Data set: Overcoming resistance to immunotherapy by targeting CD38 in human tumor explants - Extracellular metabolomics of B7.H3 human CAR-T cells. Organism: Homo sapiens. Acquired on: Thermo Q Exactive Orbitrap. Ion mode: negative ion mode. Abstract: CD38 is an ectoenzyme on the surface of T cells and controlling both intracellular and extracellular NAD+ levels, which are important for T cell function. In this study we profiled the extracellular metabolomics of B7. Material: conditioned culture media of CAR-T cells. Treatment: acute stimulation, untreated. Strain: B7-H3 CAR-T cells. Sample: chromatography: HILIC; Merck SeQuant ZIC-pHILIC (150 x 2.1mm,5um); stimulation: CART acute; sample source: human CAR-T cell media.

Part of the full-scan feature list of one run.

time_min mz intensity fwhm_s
17.65 80.012 1.1e7 11
17.65 789.405 6.3e6 22
17.65 613.299 6.1e6 23
17.65 295.906 5.6e6 30
17.65 983.673 5.5e6 23
17.65 732.092 5.4e6 23
17.65 336.900 4.9e6 30
17.65 758.756 4.8e6 24
17.65 145.983 4.5e6 37
17.65 739.259 4.4e6 23
17.65 845.226 3.5e6 22
17.65 442.864 3.2e6 27
17.65 970.684 3.2e6 24
17.67 347.885 1.1e8 27
17.67 100.985 7.2e7 41
17.67 506.831 6.1e7 27
17.67 824.726 5.4e7 24
17.67 632.793 3.2e7 24
17.67 559.814 3.1e7 24
17.67 738.758 2.7e7 22
17.67 140.978 2.4e7 36
17.67 771.745 2.3e7 22
17.67 791.741 1.9e7 22
17.67 844.724 1.3e7 22
17.67 401.369 1.1e7 26
17.67 877.710 1.1e7 21
17.67 652.789 8.2e6 26
17.67 613.800 8.0e6 24
17.67 802.739 7.3e6 18
17.67 754.085 6.6e6 19
17.67 873.380 5.6e6 18
17.67 441.863 5.4e6 30
17.67 696.773 4.6e6 21
17.67 944.023 3.7e6 14
17.69 268.923 1.2e8 31
17.69 144.975 1.9e7 13
17.69 202.952 1.2e7 32
17.69 453.849 1.2e7 24
17.69 348.387 1.1e7 27
17.69 229.934 6.6e6 34
17.69 838.059 5.4e6 19
17.69 295.404 2.9e6 29
17.71 314.899 1.2e7 26
17.71 96.988 7.3e6 38
17.71 272.921 6.9e6 33
17.71 484.849 6.1e6 29
17.73 294.903 1.5e8 31
17.73 166.957 3.2e7 36
17.73 184.967 2.8e7 38
17.73 80.012 1.2e7 24
17.73 368.383 1.0e7 26
17.73 246.942 4.9e6 33
17.73 860.049 4.9e6 22
17.73 792.243 3.2e6 19
17.75 162.960 2.9e8 37
17.75 400.867 2.9e8 27
17.75 228.931 2.8e8 33
17.75 334.895 2.3e8 30
17.75 367.881 1.1e8 27
17.75 440.859 1.1e8 29
17.75 612.797 8.4e7 26
17.75 188.939 7.1e7 37
17.75 122.967 6.9e7 38
17.75 546.823 4.3e7 27
17.75 665.778 3.8e7 23
17.75 312.913 3.3e7 32
17.75 685.776 3.2e7 22
17.75 897.705 1.1e7 21
17.75 908.707 9.8e6 19
17.75 480.852 6.7e6 27
17.75 683.441 6.7e6 23
17.75 767.415 6.4e6 18
17.75 950.689 6.4e6 18
17.75 666.280 5.9e6 23
17.75 560.316 4.4e6 23
17.75 864.719 4.0e6 23
17.75 230.935 3.9e6 36
17.75 772.247 3.9e6 21
17.75 164.964 3.4e6 34
17.75 825.227 3.3e6 17
17.75 269.927 2.9e6 31
17.77 579.810 1.8e7 23
17.77 719.263 5.8e6 22
17.77 686.278 5.3e6 23
17.77 633.295 5.3e6 22
17.77 895.369 4.6e6 21
17.77 760.755 3.4e6 22
17.78 930.690 2.9e7 24
17.78 526.827 6.9e6 25
17.78 654.788 6.4e6 24
17.78 707.771 3.0e6 23
17.80 163.963 3.6e6 36
17.84 348.887 5.4e6 26
17.96 693.763 4.3e6 9
17.96 567.801 3.3e6 10
17.98 673.767 5.0e6 8
17.98 620.784 4.9e6 9
17.98 640.780 4.6e6 9
17.98 840.702 4.6e6 9
17.98 734.736 4.1e6 9
17.98 746.744 3.7e6 8
17.98 946.666 3.5e6 8
17.98 726.749 3.4e6 10
17.99 408.854 1.5e7 9
17.99 375.868 1.0e7 9
17.99 628.771 8.7e6 10
17.99 138.941 6.4e6 5
18.01 355.872 1.4e7 9
18.01 522.805 1.2e7 9
18.01 94.980 1.1e7 15
18.01 562.798 7.4e6 10
18.03 416.841 4.1e7 10
18.03 350.869 3.9e7 11
18.03 456.833 1.9e7 10
18.03 383.855 3.5e6 9
18.05 310.877 4.1e7 13
18.05 284.897 5.0e6 13
18.05 644.745 4.6e6 8
18.05 578.772 3.8e6 10
18.07 244.905 5.8e7 14
18.07 138.941 1.5e7 5
18.07 538.778 6.8e6 10
18.07 363.859 5.5e6 9
18.07 424.828 4.4e6 8
18.09 204.913 4.9e7 15
18.09 178.934 3.4e7 15
18.09 432.815 1.8e7 10
18.09 472.807 9.7e6 10
18.11 366.843 1.8e7 13
18.11 488.781 4.7e6 12
18.11 156.952 3.0e6 18
18.13 326.851 2.2e7 13
18.13 138.941 1.4e7 12
18.13 182.931 1.2e7 17
18.13 448.789 7.9e6 12
18.13 554.754 4.0e6 10
18.15 260.879 2.5e7 14
18.17 342.825 9.1e6 15
18.17 382.817 8.3e6 13
18.17 222.885 4.7e6 16
18.17 200.941 4.6e6 20
18.17 194.907 3.5e6 16
18.19 464.763 3.2e6 14
18.21 220.887 2.8e7 16
18.21 116.959 2.2e7 24
18.21 100.985 2.0e7 7
18.21 139.975 9.7e6 23
18.21 160.949 8.5e6 27
18.21 276.853 7.9e6 16
18.21 95.985 6.4e6 13
18.21 198.905 4.0e6 19
18.26 236.860 7.5e6 16
18.36 100.985 1.1e7 24
18.38 94.980 1.2e7 22
18.46 94.980 1.2e7 11
18.58 94.980 1.1e7 4
18.68 94.980 1.2e7 8
18.68 228.931 3.9e6 8
19.14 94.980 1.3e7 6
